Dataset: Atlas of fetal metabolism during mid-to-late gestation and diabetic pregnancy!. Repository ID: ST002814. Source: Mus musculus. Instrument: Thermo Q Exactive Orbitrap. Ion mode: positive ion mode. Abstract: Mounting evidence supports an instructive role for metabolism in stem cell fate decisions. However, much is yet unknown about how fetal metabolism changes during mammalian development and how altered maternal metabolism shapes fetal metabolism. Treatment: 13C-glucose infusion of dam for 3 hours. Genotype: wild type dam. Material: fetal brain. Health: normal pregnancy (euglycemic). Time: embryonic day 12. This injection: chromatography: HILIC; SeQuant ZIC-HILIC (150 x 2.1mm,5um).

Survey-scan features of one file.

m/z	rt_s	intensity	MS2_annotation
590.3578	82	1.1e6
518.3368	82	6.5e5
834.5251	82	2.6e5
504.3214	85	5.6e7
654.3287	85	1.5e7
904.5860	85	2.9e6
836.5396	85	1.8e6
902.5728	85	1.8e6
487.2943	85	1.5e6
812.5400	85	1.1e6
637.3012	85	9.4e5
72.7026	85	8.7e5
838.5529	85	8.1e5
788.5425	85	6.6e5
801.5484	85	6.5e5
762.5267	85	6.1e5
876.5554	85	5.8e5
294.8594	85	5.2e5
672.3392	85	4.3e5
808.5109	85	4.3e5
792.5480	85	4.3e5
840.5709	85	4.0e5
810.5242	85	3.7e5
72.8141	85	2.9e5
760.5096	85	2.8e5
540.4239	85	2.7e5
434.7779	85	2.5e5
860.6115	85	2.4e5
782.5652	88	9.6e6
786.5968	88	6.9e6	PC 36:2, C44H84NO8P [M+H]+
784.5804	88	6.6e6
808.5806	88	5.7e6
810.5957	88	4.0e6
806.5652	88	3.8e6
768.5660	88	3.7e6
638.3338	88	3.3e6
780.5498	88	2.2e6
832.5804	88	1.5e6
834.5957	88	1.4e6
836.6103	88	1.3e6
766.5308	88	1.3e6
384.7700	88	1.1e6
680.4772	88	9.0e5
628.1918	88	8.9e5
750.5374	88	8.4e5
531.4053	88	8.1e5
724.5241	88	7.6e5
764.5177	88	7.4e5
376.3401	88	7.1e5
728.5184	88	7.1e5
389.2518	88	7.0e5
740.5187	88	7.0e5
702.2102	88	7.0e5
830.5654	88	7.0e5
804.5502	88	6.1e5
748.5224	88	5.8e5
84.6199	88	5.8e5
746.5648	88	5.8e5
744.5500	88	5.7e5
441.7857	88	5.5e5
794.6015	88	5.3e5
351.2413	88	5.0e5
86.9511	88	5.0e5
718.5340	88	4.8e5
84.3959	88	4.8e5
621.3067	88	4.7e5
774.5384	88	4.4e5
716.5190	88	4.4e5
776.2286	88	4.3e5
554.1735	88	3.9e5
87.3990	88	3.6e5
91.2858	88	3.5e5
742.5337	88	3.1e5
854.5660	88	2.9e5
87.1750	88	2.8e5
89.8416	88	2.8e5
850.2479	88	2.7e5
526.3586	88	2.7e5
778.2281	88	2.5e5
350.2050	88	2.5e5
87.0625	88	2.5e5
720.5483	88	2.4e5
732.5499	90	2.7e7
760.5809	90	2.3e7	PC 34:1, C42H82NO8P [M+H]+
758.5655	90	1.8e7
502.3138	90	8.9e6
730.5344	90	5.9e6
706.5344	90	5.7e6	PC 30:0, C38H76NO8P [M+H]+
704.5189	90	4.2e6
756.5498	90	3.8e6
918.5725	90	2.6e6
452.3195	90	1.8e6
81.3938	90	1.5e6
338.3398	90	1.2e6
485.2875	90	1.2e6
84.5084	90	1.2e6
754.5345	90	9.9e5
84.2844	90	9.6e5
256.8492	90	7.6e5
450.3768	90	7.2e5
